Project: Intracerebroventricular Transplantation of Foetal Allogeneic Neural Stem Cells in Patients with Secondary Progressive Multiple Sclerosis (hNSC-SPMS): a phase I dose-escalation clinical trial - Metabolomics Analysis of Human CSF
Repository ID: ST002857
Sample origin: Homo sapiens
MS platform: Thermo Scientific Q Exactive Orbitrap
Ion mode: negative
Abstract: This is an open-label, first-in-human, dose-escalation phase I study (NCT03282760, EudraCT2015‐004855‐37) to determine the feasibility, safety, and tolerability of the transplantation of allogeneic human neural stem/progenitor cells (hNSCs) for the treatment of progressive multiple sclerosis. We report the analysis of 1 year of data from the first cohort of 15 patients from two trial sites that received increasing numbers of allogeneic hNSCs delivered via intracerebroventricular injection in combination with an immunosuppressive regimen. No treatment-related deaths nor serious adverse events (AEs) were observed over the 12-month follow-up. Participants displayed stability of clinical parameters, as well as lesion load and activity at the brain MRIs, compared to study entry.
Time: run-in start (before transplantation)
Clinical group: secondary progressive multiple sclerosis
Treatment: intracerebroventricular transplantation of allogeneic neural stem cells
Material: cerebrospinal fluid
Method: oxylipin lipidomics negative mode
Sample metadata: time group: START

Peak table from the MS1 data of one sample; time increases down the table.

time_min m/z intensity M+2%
2.45 303.9890 1.5e5 -
2.45 236.9121 2.9e4 -
2.46 327.9743 4.0e4 -
2.46 289.1660 2.7e4 -
2.47 290.9406 2.4e4 -
2.47 201.1128 1.4e5 -
2.47 302.0054 3.5e4 -
2.48 301.0060 1.8e5 -
2.48 282.9949 2.6e4 -
2.48 303.0028 2.6e4 -
2.48 223.0945 2.5e4 -
2.49 285.0897 3.2e4 -
2.49 178.9933 2.2e4 -
2.49 103.9189 5.1e4 -
2.49 375.0250 2.4e4 -
2.50 159.1018 1.1e5 -
2.51 228.1603 4.0e4 -
2.51 227.0901 3.5e4 -
2.52 301.0235 7.5e4 -
2.53 300.0258 1.2e5 -
2.53 353.0140 2.8e4 -
2.53 233.9467 2.1e4 -
2.53 367.0141 2.0e4 -
2.55 156.9984 3.6e4 -
2.55 226.9972 3.3e4 -
2.55 216.9664 2.0e4 -
2.56 206.9723 3.6e4 -
2.57 409.2236 4.1e4 -
2.57 225.9153 2.5e4 -
2.57 359.1503 2.2e4 -
2.57 640.3347 4.0e4 -
2.59 417.2134 3.9e4 -
2.61 118.9257 5.8e4 -
2.61 130.9826 4.0e4 -
2.61 152.0344 2.6e4 -
2.61 487.2553 5.4e4 -
2.61 287.1505 2.1e4 -
2.63 367.1588 5.3e4 -
2.64 178.9771 1.1e5 -
2.64 271.1555 5.0e4 -
2.65 287.0448 3.1e5 -
2.65 243.0358 1.6e5 -
2.65 411.2393 6.7e4 -
2.65 277.0159 4.6e4 -
2.65 152.9672 3.5e4 -
2.65 385.9620 3.5e4 -
2.65 152.9847 3.5e4 -
2.65 485.9779 3.1e4 -
2.65 343.9620 3.0e4 -
2.65 340.9638 2.4e4 -
2.65 365.9039 2.4e4 -
2.65 213.0253 2.1e4 -
2.65 242.0378 2.2e5 -
2.65 211.0460 2.0e5 -
2.65 168.9986 1.1e5 -
2.65 151.9875 5.5e4 -
2.65 289.0415 2.7e4 -
2.66 288.0439 3.0e4 -
2.68 181.8968 2.3e4 -
2.70 355.1767 2.3e4 -
2.71 339.9196 3.4e4 -
2.71 127.0388 2.9e4 -
2.72 339.1816 8.1e4 -
2.72 239.9031 3.4e4 -
2.73 353.1179 2.8e4 -
2.74 336.6575 3.0e4 -
2.74 303.1816 2.9e4 -
2.75 215.1286 1.1e5 -
2.76 116.9198 4.3e4 -
2.76 431.2290 1.1e5 -
2.76 245.0833 3.9e4 -
2.76 223.3752 2.1e4 -
2.78 249.9782 2.2e5 -
2.78 118.9257 5.4e4 -
2.78 127.0388 2.6e4 -
2.80 310.1640 4.4e4 -
2.80 166.0499 2.5e4 -
2.81 237.0439 3.3e4 -
2.81 285.1710 2.0e4 -
2.83 226.9868 7.2e4 -
2.83 217.1123 2.6e4 -
2.83 221.9830 2.6e4 -
2.84 115.9195 3.0e5 -
2.84 127.0385 2.7e4 -
2.85 300.0258 1.7e5 -
2.85 225.0074 1.2e5 -
2.85 301.0235 1.2e5 -
2.85 353.0140 6.2e4 -
2.85 345.0323 5.7e4 -
2.85 367.0141 4.5e4 -
2.85 164.9265 1.3e5 -
2.85 238.9316 2.5e4 -
2.85 127.8691 2.0e4 -
2.90 301.1663 2.0e4 -
2.90 251.0962 3.1e4 -
2.95 222.0848 2.7e4 -
2.96 152.9776 5.1e4 -
2.97 269.1398 2.0e4 -
2.99 273.1711 6.2e4 -
2.99 281.1372 3.6e4 -
3.00 267.0725 3.0e4 -
3.01 304.0400 3.1e4 -
3.01 304.9648 2.7e4 -
3.01 205.9880 2.2e4 -
3.02 221.0818 1.9e5 -
3.02 214.1526 4.9e4 -
3.02 377.0040 2.7e4 -
3.03 302.0053 8.4e4 -
3.03 303.0028 5.9e4 -
3.03 347.0116 5.6e4 -
3.03 282.9953 5.6e4 -
3.03 289.0696 3.6e4 -
3.03 336.9828 2.0e4 -
3.05 299.1867 2.9e4 -
3.06 624.3398 2.8e5 8
3.06 127.0387 2.6e4 -
3.07 311.6663 6.8e4 -
3.07 646.3219 5.4e4 -
3.07 317.1972 4.9e4 -
3.08 375.0249 2.1e5 19
3.08 357.0143 1.0e5 18
3.09 287.0451 2.2e4 -
3.09 204.9400 2.2e4 -
3.09 251.1267 2.2e4 -
3.10 229.1444 1.2e5 -
3.10 315.0582 2.1e5 -
3.10 351.0347 1.1e5 40
3.10 221.1181 1.0e5 -
3.10 403.9462 9.8e4 46
3.10 291.0162 8.6e4 -
3.10 413.9750 6.1e4 -
3.10 316.0571 4.4e4 -
3.10 300.0431 4.2e4 -
3.10 385.0216 3.7e4 -
3.10 317.0546 3.4e4 -
3.10 295.1554 3.1e4 -
3.10 365.0347 2.6e4 -
3.10 301.0407 2.2e4 -
3.11 439.1530 3.7e4 -
3.12 551.1483 7.1e4 -
3.12 501.0874 3.3e4 -
3.12 209.0788 2.5e4 -
3.12 493.0698 2.5e4 -
3.12 210.9500 2.2e4 -
3.12 227.0220 2.1e4 -
3.13 389.0769 3.2e5 19
3.13 166.0396 3.2e5 -
3.13 521.0829 2.5e5 28
3.13 121.0284 1.8e5 -
3.13 510.1194 1.5e5 -
3.13 173.0811 1.4e5 -
3.13 145.0496 1.4e5 -
3.13 199.1333 1.3e5 -
3.13 435.0823 1.3e5 19
3.13 135.0441 1.3e5 -
3.13 159.0653 1.2e5 -
3.13 387.0976 1.1e5 20
3.13 645.1311 1.0e5 56
3.13 117.0181 1.0e5 -
3.13 150.0010 9.1e4 -
3.13 255.1966 8.8e4 -
3.13 187.1333 8.1e4 -
3.13 671.0999 7.4e4 49
3.13 233.1546 7.2e4 -
3.13 567.0888 7.1e4 -
3.13 154.0865 7.0e4 -
3.13 185.0813 6.7e4 -
3.13 465.1103 6.7e4 -
3.13 191.1072 6.1e4 -
3.13 447.0645 4.5e4 -
3.13 611.1334 4.5e4 -
3.13 216.1239 4.2e4 -
3.13 211.1336 3.4e4 -
3.13 425.0538 3.3e4 -
3.13 595.1005 3.2e4 -
3.13 116.0341 3.1e4 -
3.13 241.1193 3.0e4 -
3.13 170.0815 2.9e4 -
3.13 431.1234 2.8e4 -
3.13 196.1338 2.8e4 -
3.13 168.0658 2.7e4 -
3.13 250.1449 2.6e4 -
3.13 639.1284 2.5e4 -
3.13 298.2470 2.4e4 -
3.13 169.0499 2.4e4 -
3.13 125.0596 2.3e4 -
3.13 448.0647 2.2e4 -
3.13 122.0236 2.0e4 -
3.13 565.1643 2.0e4 -
3.13 729.1790 3.3e5 47
3.13 497.0932 3.1e5 54
3.13 255.2331 3.0e5 -
3.13 167.0369 2.2e5 -
3.13 593.1228 2.0e5 35
3.13 743.1403 1.7e5 51
3.13 185.1177 1.5e5 -
3.13 571.1120 1.1e5 57
3.13 241.1809 1.1e5 -
3.13 283.2646 9.0e4 -
3.13 199.0971 6.5e4 -
